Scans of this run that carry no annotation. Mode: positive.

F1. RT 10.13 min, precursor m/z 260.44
81.15/40
119.20/38
123.24/54
133.23/73
147.26/251
151.26/124
165.29/439
175.29/181
193.31/1000
197.35/123
211.34/86
225.37/693
229.37/46
243.40/101

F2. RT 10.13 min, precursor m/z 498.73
173.54/461
371.52/376
389.55/398
403.57/386
417.60/347
431.60/428
431.63/530
449.63/1000
449.66/706
450.63/391
463.66/521
463.69/875
481.68/520
481.72/499

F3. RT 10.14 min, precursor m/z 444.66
275.40/313
285.39/261
303.42/309
317.45/452
335.48/385
349.51/358
363.50/498
377.53/402
377.57/386
395.56/1000
395.60/290
409.59/360
409.63/349
427.63/287

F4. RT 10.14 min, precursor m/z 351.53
171.29/233
173.54/319
217.34/249
231.37/243
241.36/253
273.42/374
291.45/280
319.47/347
333.50/232
333.54/244
335.52/303
351.53/1000
351.56/298
351.58/404

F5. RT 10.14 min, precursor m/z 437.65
173.54/412
343.49/459
359.54/441
361.52/399
371.55/423
387.56/462
389.55/868
403.57/486
403.61/563
405.59/440
421.60/1000
421.64/475
437.61/524
437.65/833

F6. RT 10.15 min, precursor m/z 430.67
261.37/216
303.46/240
321.45/223
331.48/235
335.48/241
335.52/259
349.51/207
363.54/467
381.53/394
381.57/281
395.60/315
430.65/280
430.74/1000
430.78/281

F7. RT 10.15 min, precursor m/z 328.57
69.14/32
81.15/50
95.18/51
99.18/44
123.20/48
135.25/33
140.25/314
141.23/45
158.27/1000
159.28/50
176.30/525
177.31/30
310.55/141
328.57/502

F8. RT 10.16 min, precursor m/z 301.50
67.12/195
81.15/381
95.18/563
107.19/177
109.21/313
121.22/317
139.21/356
187.33/1000
205.36/869
223.39/207
233.38/156
237.42/517
251.41/238
301.48/193

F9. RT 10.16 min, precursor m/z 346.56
125.18/58
149.21/318
201.33/81
219.36/135
229.35/120
247.38/879
248.38/125
265.41/352
279.44/1000
280.44/169
297.46/68
311.49/91
329.50/52
346.65/130

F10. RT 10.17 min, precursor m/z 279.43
95.18/88
149.21/441
173.30/65
201.25/134
201.33/164
205.33/63
219.27/403
219.36/143
229.35/82
247.38/534
265.41/92
279.37/1000
279.44/271
279.47/60

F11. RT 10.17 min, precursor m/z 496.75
93.16/390
387.53/368
387.56/385
401.59/502
419.62/363
429.62/686
433.65/353
443.68/369
447.61/459
447.64/1000
461.67/862
461.71/477
479.67/482
479.70/792

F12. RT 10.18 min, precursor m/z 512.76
173.54/880
373.53/434
387.56/490
415.59/411
433.61/572
447.61/421
447.64/736
465.64/851
465.67/1000
466.64/449
466.68/417
479.70/912
480.71/583
497.74/601

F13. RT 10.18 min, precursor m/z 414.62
181.30/343
245.36/407
259.39/347
287.41/446
305.44/427
319.47/538
333.46/363
337.50/457
347.49/471
347.53/321
365.52/1000
379.55/504
379.59/352
397.58/453

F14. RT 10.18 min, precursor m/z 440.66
104.21/266
184.26/440
313.45/299
331.48/415
345.51/560
349.51/264
359.50/318
363.54/422
373.53/506
391.56/1000
405.59/694
405.63/333
423.62/694
440.71/308

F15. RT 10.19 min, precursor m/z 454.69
173.54/352
329.46/427
347.49/383
361.52/411
365.52/369
375.52/403
379.55/434
389.55/483
389.58/660
407.57/1000
407.61/570
421.60/587
421.64/734
439.63/612

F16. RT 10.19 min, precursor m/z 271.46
81.15/134
88.16/105
95.18/151
109.21/238
121.22/120
133.23/103
137.23/104
175.32/156
207.38/108
211.38/172
230.48/102
235.40/602
239.40/1000
271.55/630

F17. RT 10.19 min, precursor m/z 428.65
259.39/280
273.42/232
287.41/271
301.44/521
315.47/290
319.47/453
333.50/464
347.49/337
351.53/357
361.52/673
379.51/298
379.55/1000
393.58/556
411.61/523

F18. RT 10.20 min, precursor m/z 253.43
95.18/214
107.19/268
109.21/264
121.22/212
125.22/252
133.23/218
137.23/234
175.32/251
193.31/223
193.35/206
198.28/219
217.37/340
235.40/1000
253.43/288

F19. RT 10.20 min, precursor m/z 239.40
67.12/94
81.15/119
93.16/94
95.18/141
97.16/92
109.21/206
119.20/100
123.20/102
161.29/127
179.32/128
197.35/109
207.34/222
211.38/212
239.40/1000

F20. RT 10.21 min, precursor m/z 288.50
57.13/30
88.16/60
95.18/31
106.19/66
109.21/87
119.20/27
121.22/26
175.32/60
197.35/40
211.38/106
239.40/1000
240.41/54
270.54/27
288.58/711

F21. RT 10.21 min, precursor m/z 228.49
67.12/134
81.15/393
91.14/181
105.17/215
119.20/223
121.22/165
123.24/242
147.26/1000
157.26/243
165.29/484
175.29/300
193.31/114
211.34/271
228.49/362

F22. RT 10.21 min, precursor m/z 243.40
67.12/80
81.15/214
91.14/111
97.16/65
105.17/138
119.20/141
121.22/92
123.24/143
147.26/724
157.26/165
165.29/353
175.29/240
193.31/168
229.37/1000

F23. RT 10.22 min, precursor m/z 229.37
67.12/115
81.15/388
91.14/161
105.17/194
119.20/217
121.22/152
123.24/231
147.26/1000
157.26/242
165.29/448
175.29/293
193.31/107
211.34/246
229.37/748

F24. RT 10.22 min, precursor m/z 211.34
67.12/271
81.15/750
91.14/355
95.18/159
105.17/378
107.19/164
119.20/437
121.22/215
123.24/275
133.23/161
147.26/1000
157.26/313
165.29/311
175.29/289

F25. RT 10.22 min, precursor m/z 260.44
81.15/81
91.14/37
105.17/52
119.20/55
121.22/45
123.24/76
133.23/29
147.26/362
157.26/71
165.29/193
175.29/119
193.31/95
229.37/1000
243.40/77

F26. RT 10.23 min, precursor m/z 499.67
81.15/127
95.18/241
107.19/96
121.22/87
149.24/113
291.52/119
293.54/131
323.58/146
339.57/114
451.61/66
451.64/117
465.67/77
499.67/1000
499.73/96

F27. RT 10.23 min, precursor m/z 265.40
95.18/105
107.19/113
121.22/107
145.24/115
159.27/127
163.27/90
187.30/101
191.30/140
205.33/217
233.35/115
247.38/94
247.41/160
265.40/1000
265.44/206

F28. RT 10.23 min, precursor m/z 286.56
57.13/23
86.15/77
100.18/138
268.53/1000
269.53/61
286.56/325

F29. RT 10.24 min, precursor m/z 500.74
95.18/188
121.22/147
149.24/210
373.53/176
391.56/148
419.58/171
433.61/205
433.65/181
451.61/159
451.64/298
465.67/234
483.70/154
484.71/137
500.67/1000

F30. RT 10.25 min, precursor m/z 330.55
87.13/490
88.16/182
95.18/161
151.23/123
199.35/138
217.37/214
235.40/405
245.40/183
263.43/395
270.55/224
281.45/429
299.48/119
313.51/120
330.63/1000

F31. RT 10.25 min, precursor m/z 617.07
99.18/58
115.19/117
117.21/1000
173.54/146
175.31/650
176.31/51
214.47/155
215.47/47
233.41/307
291.51/154
349.60/60
600.03/265
601.04/125
617.08/310

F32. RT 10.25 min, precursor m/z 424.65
193.24/396
287.41/297
315.47/464
329.50/457
347.49/350
347.53/473
357.52/501
375.52/510
375.55/1000
389.58/752
393.58/295
407.57/451
407.61/963
424.66/337

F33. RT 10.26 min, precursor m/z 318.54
67.12/152
81.15/299
95.18/284
107.19/128
109.21/213
121.22/287
145.25/126
187.33/942
189.35/138
205.36/1000
223.39/177
237.42/704
251.41/118
283.47/155

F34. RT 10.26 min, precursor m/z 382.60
259.43/207
273.42/233
287.45/406
301.48/214
305.44/216
305.48/421
315.47/332
319.51/230
333.46/220
333.50/431
347.53/917
365.52/279
365.56/1000
382.60/308

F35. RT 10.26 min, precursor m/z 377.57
140.18/333
151.22/778
215.34/326
257.41/375
285.43/429
299.46/1000
301.44/323
327.48/792
343.49/317
345.51/867
361.52/411
361.56/324
377.53/352
377.57/827

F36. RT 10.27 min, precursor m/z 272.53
57.13/83
58.12/175
71.16/38
85.19/18
104.17/224
272.53/1000

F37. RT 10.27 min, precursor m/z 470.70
343.49/367
357.52/300
361.52/430
375.55/459
379.55/329
389.55/434
403.57/542
403.61/484
421.57/284
421.60/1000
421.64/441
435.63/615
435.67/436
453.66/481

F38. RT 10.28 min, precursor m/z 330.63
71.16/33
81.15/32
87.13/565
88.16/197
95.18/39
148.24/31
217.37/33
235.40/73
245.40/32
263.42/79
270.55/281
271.55/33
281.45/71
330.63/1000

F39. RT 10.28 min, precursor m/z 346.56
111.15/67
181.30/40
201.33/57
209.36/110
219.36/98
229.35/44
237.38/457
238.39/62
247.38/105
265.41/1000
266.41/148
279.44/47
297.46/67
346.54/68

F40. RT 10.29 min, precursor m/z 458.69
173.55/387
299.42/367
331.48/463
349.51/427
359.50/368
363.54/408
377.53/416
391.56/536
391.60/335
409.59/1000
423.62/416
441.65/379
458.67/360
458.80/410

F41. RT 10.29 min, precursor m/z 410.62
255.39/378
273.42/379
283.41/345
301.44/448
315.47/483
319.47/383
333.50/593
343.49/419
347.53/332
361.52/917
375.55/585
379.55/369
393.58/1000
410.63/323

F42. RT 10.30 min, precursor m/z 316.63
70.13/44
71.16/98
73.10/37
85.19/50
88.16/112
106.19/271
173.54/32
242.34/51
244.51/32
249.40/32
257.41/31
270.55/69
316.60/358
316.63/1000

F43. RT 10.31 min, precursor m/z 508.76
399.58/533
413.61/497
431.63/548
441.63/483
459.66/952
459.69/431
466.64/452
473.69/728
473.72/819
491.72/1000
491.75/626
492.72/408
508.72/440
508.76/422

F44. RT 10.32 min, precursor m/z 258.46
55.11/55
69.14/54
81.15/103
83.17/109
95.18/96
97.20/79
107.19/91
121.22/69
163.31/217
173.30/75
180.35/209
181.34/109
198.38/56
226.40/1000

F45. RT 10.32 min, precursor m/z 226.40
55.11/339
57.13/173
69.14/250
81.15/375
83.17/398
95.18/319
97.20/234
107.19/227
121.22/210
163.31/381
180.35/815
198.38/176
208.38/373
226.40/1000

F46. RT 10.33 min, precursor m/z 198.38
55.11/834
57.13/374
69.14/570
81.15/289
83.17/869
97.20/437
100.17/242
107.19/310
111.19/237
114.20/261
116.08/276
163.31/770
181.34/605
198.38/1000

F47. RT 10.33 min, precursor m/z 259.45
55.11/96
81.15/142
83.17/133
95.18/119
107.19/103
163.31/186
164.31/221
174.31/89
181.34/99
181.36/236
182.34/104
209.38/164
227.41/1000
259.45/91

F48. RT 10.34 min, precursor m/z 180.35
55.11/109
57.02/84
57.99/73
73.01/60
81.15/119
93.16/76
95.18/114
99.06/109
107.19/75
114.08/173
117.09/240
120.20/121
140.13/177
180.35/1000

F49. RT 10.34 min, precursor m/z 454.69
329.46/418
329.50/413
347.49/415
357.49/362
361.52/434
379.55/484
389.55/553
389.58/763
407.57/1000
407.61/646
421.60/531
421.64/674
439.63/559
439.67/354

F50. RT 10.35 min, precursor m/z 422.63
285.43/432
299.42/342
313.45/466
327.48/479
331.48/423
345.51/616
355.51/361
373.53/833
387.56/638
387.60/345
391.56/561
405.59/1000
405.63/404
422.64/461

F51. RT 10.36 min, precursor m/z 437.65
299.46/341
343.49/431
345.51/400
359.54/431
361.52/438
371.55/366
387.56/348
389.55/732
389.58/456
403.57/484
403.61/693
421.60/746
421.64/708
437.65/1000

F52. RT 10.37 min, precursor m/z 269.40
93.16/42
107.19/184
109.21/46
121.22/77
135.21/99
139.25/131
149.24/134
167.27/356
177.27/94
195.30/1000
205.29/49
209.32/160
237.35/506
269.41/139

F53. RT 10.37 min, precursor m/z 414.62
143.15/754
199.27/977
243.34/1000
287.41/582
297.44/858
299.46/570
305.44/602
315.47/559
319.47/493
333.46/503
337.50/497
347.49/643
365.52/860
397.58/435

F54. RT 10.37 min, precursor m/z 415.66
99.08/326
143.15/613
199.27/863
243.34/1000
297.44/598
299.46/512
307.46/287
315.47/346
343.53/315
367.54/498
397.63/343
415.59/368
415.62/506
415.66/743

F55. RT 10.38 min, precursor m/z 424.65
271.40/377
287.41/298
317.45/493
331.48/462
345.48/367
345.51/338
349.51/465
359.51/398
359.54/360
377.53/1000
377.57/516
391.56/394
391.60/322
409.59/593

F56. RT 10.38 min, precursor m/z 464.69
125.22/569
227.35/1000
245.38/981
259.41/582
355.51/406
369.54/467
387.56/472
415.59/724
415.62/505
429.62/607
429.65/645
447.64/919
447.68/859
464.69/541

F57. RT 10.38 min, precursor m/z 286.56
57.13/45
58.12/173
71.16/21
81.15/10
83.13/11
118.20/216
149.21/18
286.56/1000

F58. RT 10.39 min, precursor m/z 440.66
173.54/241
285.43/278
303.46/256
313.45/398
331.48/394
345.51/481
359.50/338
363.54/335
373.53/513
377.57/288
391.56/1000
405.59/596
405.63/243
423.62/634

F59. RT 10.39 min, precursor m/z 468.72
341.51/396
373.57/450
377.53/373
391.56/402
401.56/352
401.59/795
419.59/745
419.62/832
433.61/448
433.65/1000
450.73/353
451.64/531
451.68/628
468.76/809

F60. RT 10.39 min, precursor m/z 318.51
121.22/102
167.27/169
187.33/191
195.30/721
205.36/154
209.32/130
223.39/134
237.35/618
237.42/238
251.41/172
269.41/1000
269.44/440
270.41/105
283.47/132

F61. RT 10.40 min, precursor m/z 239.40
57.09/256
67.12/134
81.15/199
95.18/184
109.21/200
119.20/138
121.22/115
123.20/130
161.29/182
163.27/142
179.32/279
197.35/132
207.34/326
239.40/1000

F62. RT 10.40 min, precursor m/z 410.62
179.28/352
255.39/413
273.42/388
277.42/354
301.44/538
315.47/557
319.47/341
333.50/664
343.49/532
347.53/419
361.52/975
375.55/764
393.58/1000
410.63/481

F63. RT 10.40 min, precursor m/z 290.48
109.21/73
111.15/272
111.19/50
121.22/50
135.25/89
145.24/57
153.28/206
163.27/289
173.27/62
181.30/422
191.30/458
209.32/192
227.35/1000
241.38/470

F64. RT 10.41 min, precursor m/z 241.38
55.07/178
67.12/244
83.13/384
93.16/232
111.15/1000
111.19/285
135.25/328
145.25/216
153.28/741
163.27/687
181.30/908
191.30/639
209.32/403
227.35/408

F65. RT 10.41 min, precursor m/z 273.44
67.12/152
83.13/153
109.21/157
111.15/675
111.19/189
135.25/242
145.24/163
153.28/510
163.27/648
173.27/141
181.30/902
191.30/901
209.32/633
227.35/1000

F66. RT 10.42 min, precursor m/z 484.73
73.14/517
145.23/1000
357.52/267
375.55/248
389.58/244
403.58/258
417.60/508
417.64/243
435.60/420
435.63/675
449.66/402
449.70/258
467.66/248
467.69/353

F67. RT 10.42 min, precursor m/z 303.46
121.22/204
137.20/462
137.23/638
165.22/441
183.30/202
219.32/267
243.38/325
255.41/340
271.40/235
285.43/296
303.46/1000
303.50/341
303.57/302
303.61/283

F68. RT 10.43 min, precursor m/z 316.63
70.13/39
71.16/66
85.19/35
88.16/99
106.19/260
316.63/1000
316.68/7

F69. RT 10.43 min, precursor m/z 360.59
93.16/148
111.15/171
173.30/283
197.33/142
215.36/501
233.38/1000
234.39/158
243.38/206
247.41/282
261.41/311
279.44/387
293.47/222
311.49/306
329.50/146

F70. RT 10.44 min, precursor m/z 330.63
70.13/25
87.13/569
88.16/80
102.19/52
235.40/47
244.51/48
245.40/38
263.42/175
264.43/39
270.55/534
271.55/53
281.45/177
282.46/39
330.63/1000

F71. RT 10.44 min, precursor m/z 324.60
59.11/1000
95.18/36
115.23/87
117.21/61
173.33/165
229.39/43
233.35/34
247.38/34
271.44/55
275.40/30
289.47/31
293.43/34
307.49/47
307.55/135

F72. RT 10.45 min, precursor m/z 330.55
70.13/21
87.13/487
88.16/70
102.19/37
137.23/20
235.40/32
244.51/41
245.40/29
263.42/132
264.43/18
270.55/490
281.45/128
288.58/18
330.63/1000

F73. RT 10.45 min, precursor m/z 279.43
95.14/99
95.18/89
107.16/97
111.15/105
121.18/116
135.18/170
159.27/117
201.33/265
205.33/177
219.27/273
219.36/201
247.38/1000
279.37/658
279.44/299

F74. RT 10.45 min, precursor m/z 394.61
257.41/223
271.44/185
285.43/268
299.46/299
303.46/195
317.49/276
327.48/232
331.52/223
345.51/1000
346.52/170
359.54/346
363.54/173
377.57/656
394.62/169

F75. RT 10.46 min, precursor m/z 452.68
173.54/474
259.45/434
343.49/507
357.52/500
375.55/522
385.55/486
403.57/1000
403.61/448
417.60/831
417.64/539
421.60/475
435.63/928
435.67/643
452.68/439

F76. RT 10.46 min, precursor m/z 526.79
73.14/450
87.13/122
117.21/72
145.23/1000
173.54/117
175.31/46
203.33/45
461.64/51
461.67/98
479.67/114
479.70/63
480.67/74
493.73/54
511.86/79

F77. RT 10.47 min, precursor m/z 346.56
95.14/66
163.27/70
205.33/199
219.36/83
223.35/76
237.38/395
238.39/54
247.38/927
248.38/121
265.41/155
279.44/1000
280.44/170
297.46/86
311.49/118

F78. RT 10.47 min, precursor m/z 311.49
91.14/221
95.14/290
123.20/189
159.27/179
163.27/198
201.33/188
205.33/273
219.36/226
233.38/188
237.38/336
247.38/1000
261.41/174
279.44/559
311.47/190

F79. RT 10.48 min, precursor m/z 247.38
105.17/113
119.20/166
129.20/133
133.23/92
137.20/168
143.23/166
147.23/78
147.26/86
161.26/137
171.29/558
175.29/110
189.31/610
199.31/75
217.34/1000

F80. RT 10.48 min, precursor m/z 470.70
171.31/375
173.54/551
329.46/336
343.49/374
361.52/355
389.55/403
403.57/631
403.61/497
421.60/1000
421.64/412
422.61/455
435.63/566
435.67/593
453.66/500

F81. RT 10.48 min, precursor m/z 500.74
95.18/492
107.19/417
173.54/839
331.48/420
373.53/460
419.59/526
433.61/678
433.65/405
451.64/1000
452.65/495
465.67/517
465.71/563
483.71/556
500.67/744

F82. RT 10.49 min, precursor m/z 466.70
329.50/351
339.50/356
357.52/524
371.55/540
385.55/351
389.58/512
399.58/591
403.61/395
417.60/967
431.63/694
431.67/617
449.66/1000
449.70/511
466.67/491

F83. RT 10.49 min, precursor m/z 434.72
81.15/89
95.18/96
134.16/266
136.18/91
217.41/127
235.44/163
299.55/166
385.55/121
402.67/1000
403.57/94
403.67/133
417.60/109
417.64/111
434.72/137

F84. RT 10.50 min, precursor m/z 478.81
284.58/390
302.60/394
369.54/135
401.59/121
429.62/203
443.65/230
443.68/142
447.64/123
460.78/117
461.67/265
461.71/162
462.68/106
478.69/112
478.81/1000

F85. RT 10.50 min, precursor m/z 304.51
81.15/209
95.18/103
125.18/154
135.25/165
149.28/125
159.27/396
177.30/944
179.32/80
205.33/158
209.36/1000
223.35/111
237.38/87
255.41/283
287.47/89

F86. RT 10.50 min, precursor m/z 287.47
67.12/124
81.15/359
93.16/139
95.18/214
125.18/210
135.25/278
149.28/148
159.27/533
177.30/1000
205.33/155
209.36/574
211.38/241
239.40/610
287.45/116

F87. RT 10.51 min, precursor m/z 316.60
70.13/34
71.16/57
74.13/23
85.19/31
88.16/135
106.19/228
134.21/20
173.54/10
256.52/38
316.60/153
316.63/1000
316.67/5
316.68/6

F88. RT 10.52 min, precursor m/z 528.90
73.14/528
87.13/59
117.21/42
145.23/1000
146.23/77
173.55/96
203.33/71
461.64/40
461.67/52
479.67/50
479.70/67
493.73/69
511.85/41
528.90/73

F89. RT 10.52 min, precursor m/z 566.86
87.13/216
155.22/1000
173.25/249
259.37/276
377.55/282
463.68/248
499.73/199
517.72/280
517.76/342
531.75/237
531.79/304
549.82/249
566.82/197
566.97/207

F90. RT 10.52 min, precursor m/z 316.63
70.13/35
71.16/57
74.13/22
85.19/35
88.16/131
106.19/258
134.21/19
173.54/11
256.52/33
316.60/131
316.63/1000
316.68/7

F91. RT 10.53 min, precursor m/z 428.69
163.27/172
181.30/1000
182.31/91
301.44/94
319.47/93
329.50/120
333.50/95
347.49/92
361.52/106
361.56/213
379.55/212
379.59/93
393.62/102
411.61/91

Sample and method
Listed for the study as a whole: Synechococcus, environmental samples
Acquired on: Orbitrap ID-X
Study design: Interlaboratory comparison of LC-MS analysis of marine dissolved organic matter and algal extracts. Samples include algal extracts (A), a mixture (M), and dilutions/mixtures thereof, with blanks and QC mixes measured in triplicate in positive mode.
Extract: PPL solid-phase extraction
Method: Orbitrap ID-X, positive mode, MS2
Study: DOM Interlab-LCMS 2021 - lab13
